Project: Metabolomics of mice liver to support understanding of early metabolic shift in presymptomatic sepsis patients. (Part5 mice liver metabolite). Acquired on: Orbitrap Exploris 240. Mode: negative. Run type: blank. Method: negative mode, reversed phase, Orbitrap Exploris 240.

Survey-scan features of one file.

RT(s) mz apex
92 213.918 3.7e4
92 660.710 3.4e4
92 99.926 2.9e4
92 147.947 2.4e4
93 463.794 1.0e5
93 242.887 9.3e4
93 498.785 9.2e4
93 240.872 9.2e4
93 461.795 9.1e4
93 156.895 7.9e4
93 171.879 7.8e4
93 160.893 7.5e4
93 146.931 7.2e4
93 159.894 7.1e4
93 469.781 6.6e4
93 164.895 6.5e4
93 136.902 5.6e4
93 295.882 5.5e4
93 216.870 4.8e4
93 187.889 4.7e4
93 190.888 4.7e4
93 114.918 4.3e4
93 191.936 4.3e4
93 181.907 4.2e4
93 158.893 4.2e4
93 93.909 4.0e4
93 342.825 3.7e4
93 261.851 3.7e4
93 218.868 3.3e4
93 350.858 3.2e4
93 467.788 3.0e4
93 188.888 2.9e4
93 539.788 2.8e4
93 502.780 2.4e4
93 420.841 2.3e4
93 184.890 2.3e4
96 180.879 2.3e4
99 216.872 4.1e4
113 217.871 3.1e4
114 228.846 8.7e4
115 211.918 4.5e4
116 255.822 7.4e4
116 164.836 6.4e4
116 283.856 9.4e4
117 221.947 5.7e4
117 177.957 3.1e4
117 167.928 2.8e4
118 257.819 6.9e4
119 145.941 4.6e4
119 259.816 2.4e4
121 242.852 2.5e4
122 285.853 5.7e4
122 199.805 5.2e4
122 177.845 3.5e4
123 119.908 5.9e4
123 211.831 3.1e4
123 200.851 3.0e4
123 163.897 2.9e4
123 121.905 2.3e4
123 134.895 2.2e4
132 208.935 2.9e4
134 496.790 5.8e4
138 216.872 3.8e4
139 102.934 7.6e4
141 145.941 5.3e4
141 218.868 3.1e4
143 230.843 5.9e4
143 216.870 3.6e4
149 171.904 3.0e4
154 646.686 3.7e4
154 658.716 3.0e4
155 102.934 8.8e4
155 210.885 2.7e4
157 216.870 4.2e4
163 126.881 5.4e4
165 145.941 5.9e4
168 102.934 8.7e4
181 210.879 7.8e4
182 218.868 2.9e4
184 119.908 7.3e4
184 130.937 4.7e4
184 101.934 4.5e4
184 163.897 3.6e4
184 202.929 2.4e4
196 455.787 4.6e4
197 332.796 3.1e4
198 145.941 4.8e4
203 218.868 2.8e4
207 102.934 9.2e4
207 119.908 4.3e4
207 212.877 3.0e4
207 457.784 2.2e4
212 208.935 2.5e4
214 216.871 3.5e4
219 98.907 4.8e4
219 657.716 4.4e4
219 654.720 4.2e4
223 210.885 2.9e4
223 218.868 2.7e4
223 208.934 2.6e4
225 141.913 6.8e4
227 216.871 3.7e4
228 119.908 6.7e4
228 257.857 4.2e4
228 99.926 3.5e4
228 115.921 2.5e4
228 134.895 2.5e4
229 102.934 7.8e4
229 145.941 5.4e4
234 102.934 7.7e4
238 311.852 2.2e4
240 274.859 8.0e4
241 187.861 6.9e4
241 164.836 5.8e4
241 339.838 5.0e4
241 197.890 5.0e4
241 183.848 4.9e4
241 189.858 4.6e4
241 548.939 4.1e4
241 238.858 3.8e4
241 92.920 3.3e4
241 185.947 3.2e4
241 577.942 2.9e4
241 434.011 2.9e4
241 305.870 2.8e4
241 276.052 1.1e5
241 277.041 8.9e4
241 294.088 7.8e4
241 283.077 6.8e4
241 231.054 6.6e4
241 425.224 6.6e4
241 298.050 6.3e4
241 448.212 5.9e4
241 432.011 5.9e4
241 336.235 5.8e4
241 188.941 5.7e4
241 213.918 5.4e4
241 403.008 5.3e4
241 302.063 5.0e4
241 153.900 4.8e4
241 278.049 3.8e4
241 149.887 3.8e4
241 266.023 3.6e4
241 175.942 3.4e4
241 702.096 3.3e4
241 398.005 2.5e4
241 233.051 2.5e4
241 751.867 2.5e4
241 593.937 2.4e4
241 309.070 2.3e4
242 379.218 9.6e4
242 265.015 8.7e4
242 343.031 6.7e4
242 267.012 5.9e4
242 370.196 4.9e4
242 302.989 4.8e4
242 203.889 4.6e4
242 300.992 4.5e4
242 274.038 4.0e4
242 157.931 3.0e4
242 240.076 2.5e4
242 338.830 2.4e4
242 327.084 2.3e4
243 185.845 4.3e4
243 229.937 3.4e4
243 352.054 3.1e4
243 172.830 3.1e4
244 85.947 7.6e4
244 119.908 5.2e4
244 101.934 2.8e4
244 147.947 2.3e4
251 309.856 5.1e4
252 117.936 4.1e4
252 147.935 2.7e4
252 217.871 2.6e4
252 502.781 2.4e4
253 453.786 1.0e5
253 242.887 8.1e4
253 102.934 8.0e4
253 654.720 6.1e4
253 469.781 5.8e4
253 461.795 4.1e4
253 539.788 3.3e4
253 191.936 3.1e4
253 320.864 3.1e4
253 235.942 2.5e4
253 494.790 9.3e4
253 498.785 9.2e4
253 611.718 5.1e4
253 646.686 3.9e4
253 147.942 3.2e4
253 509.797 3.2e4
253 161.894 3.2e4
253 190.888 3.2e4
253 96.970 2.7e4
253 158.893 2.6e4
253 484.762 2.3e4
254 342.825 3.2e4
254 208.934 2.7e4
254 89.941 2.7e4
255 98.907 5.6e4
255 117.936 3.1e4
255 87.009 3.2e4
257 599.718 3.3e4
260 334.838 2.7e4
262 253.965 3.8e4
268 420.789 2.2e4
271 227.905 7.1e4
271 229.902 5.3e4
271 247.962 5.2e4
271 274.960 2.6e4
271 239.931 2.4e4
272 191.020 4.7e4
274 227.901 2.4e4
277 171.879 4.8e4
277 119.908 4.4e4
277 217.871 3.0e4
277 115.921 2.3e4
278 227.902 2.8e4
278 216.872 2.5e4
279 102.934 7.3e4
282 85.947 5.4e4
282 119.908 5.1e4
282 157.863 4.9e4
285 137.036 3.2e4
285 332.796 2.3e4
287 215.905 3.0e4
287 115.921 3.0e4
290 235.943 2.6e4
292 451.791 2.6e4
293 217.851 2.3e4
297 203.844 3.9e4
298 285.853 6.1e4
298 218.868 2.9e4
302 237.933 5.0e4
303 191.932 2.5e4
305 227.905 5.0e4
305 159.887 2.6e4
306 229.902 3.8e4
306 247.962 4.1e4
307 178.904 2.5e4
308 103.040 5.3e4
308 375.843 3.4e4
309 227.905 4.0e4
310 273.065 2.3e4
311 214.880 2.9e4
311 404.846 4.5e4
311 330.827 2.4e4
312 133.907 1.0e5
312 216.871 3.9e4
312 420.841 3.3e4
314 259.816 3.2e4
314 161.046 3.4e4
314 523.775 2.7e4
315 227.901 2.7e4
315 220.845 2.3e4
316 218.868 2.5e4
316 660.710 2.4e4
317 195.903 2.3e4
317 257.819 8.5e4
317 195.811 8.3e4
317 165.844 7.4e4
317 157.899 6.6e4
317 224.895 6.6e4
317 199.805 5.3e4
317 184.856 2.7e4
317 211.831 2.5e4
317 101.934 2.3e4
317 217.871 2.3e4
318 255.822 7.5e4
318 265.851 6.9e4
318 232.859 2.9e4
318 247.885 2.5e4
319 267.848 5.2e4
319 223.840 3.5e4
319 265.877 2.9e4
319 326.903 2.5e4
319 231.871 9.7e4
320 242.852 3.9e4
320 230.874 2.8e4
320 214.867 2.5e4
321 275.906 2.7e4
322 328.828 8.2e4
322 340.836 3.6e4
322 408.789 3.2e4
322 304.909 2.9e4
323 556.719 3.8e4
324 320.886 7.5e4
324 252.830 3.1e4
324 353.849 2.5e4
324 222.950 2.4e4
324 275.880 5.6e4
324 486.786 2.9e4
324 195.904 2.8e4
324 339.807 2.3e4
325 340.854 4.1e4
325 724.702 2.9e4
325 138.860 2.4e4
325 121.913 2.4e4
326 279.905 6.9e4
326 233.861 4.3e4
326 281.902 2.6e4
326 534.780 2.6e4
326 227.879 2.4e4
326 310.857 2.3e4
326 534.805 2.3e4
327 230.843 6.7e4
327 191.932 2.2e4
327 185.875 4.3e4
328 203.886 7.3e4
328 521.774 5.6e4
328 159.897 3.3e4
328 235.858 3.3e4
329 133.907 8.9e4
329 476.776 5.6e4
329 327.831 2.7e4
329 174.829 4.4e4
330 199.007 3.9e4
330 341.835 3.3e4
330 432.039 2.7e4
330 147.935 2.6e4
331 154.089 1.0e5
331 288.091 1.0e5
331 305.989 9.7e4
331 306.028 9.0e4
331 434.980 8.9e4
331 334.035 8.8e4
331 322.998 8.2e4
331 299.919 8.0e4
331 332.964 8.0e4
331 302.080 7.5e4
331 265.023 7.3e4
331 157.931 7.3e4
331 361.071 6.4e4
331 185.947 6.3e4
331 143.952 6.1e4
331 378.007 6.0e4
331 290.057 5.8e4
331 301.989 5.6e4
331 453.953 5.4e4
331 316.018 5.1e4
331 367.027 4.4e4
331 737.037 4.1e4
331 454.027 3.2e4
331 344.007 3.0e4
331 94.917 2.5e4
331 190.923 2.3e4
332 325.014 9.1e4
332 334.960 8.8e4
332 229.937 8.2e4
332 240.109 7.9e4
332 262.018 7.8e4
332 309.983 7.5e4
332 272.048 7.1e4
332 341.042 4.4e4
332 175.942 4.4e4
332 241.083 4.1e4
332 186.934 4.1e4
332 141.936 3.7e4
332 203.087 3.6e4
332 448.010 3.5e4
332 593.916 3.1e4
332 189.940 3.1e4
332 252.997 2.9e4
332 502.967 2.4e4
332 128.035 2.4e4
332 384.005 2.4e4
332 89.941 2.3e4
332 375.003 9.1e4
332 319.994 6.8e4
332 355.076 6.1e4
332 306.009 5.8e4
332 531.970 4.5e4
332 621.913 3.8e4
332 611.914 3.5e4
332 580.910 3.3e4
332 203.074 2.2e4
333 92.920 8.3e4
333 308.864 7.4e4
333 339.838 7.2e4
333 130.875 4.6e4
333 174.865 4.2e4
333 298.835 4.1e4
333 158.847 3.6e4
333 124.886 2.6e4
333 156.895 2.4e4
334 210.950 4.4e4
334 246.965 4.0e4
334 271.894 2.3e4
334 386.004 2.2e4
334 159.894 3.4e4
334 375.977 3.3e4
334 195.913 2.7e4
335 255.822 8.0e4
335 228.960 2.8e4
337 143.884 6.2e4
337 285.909 3.9e4
338 223.840 4.3e4
339 611.717 4.4e4
339 199.899 9.4e4
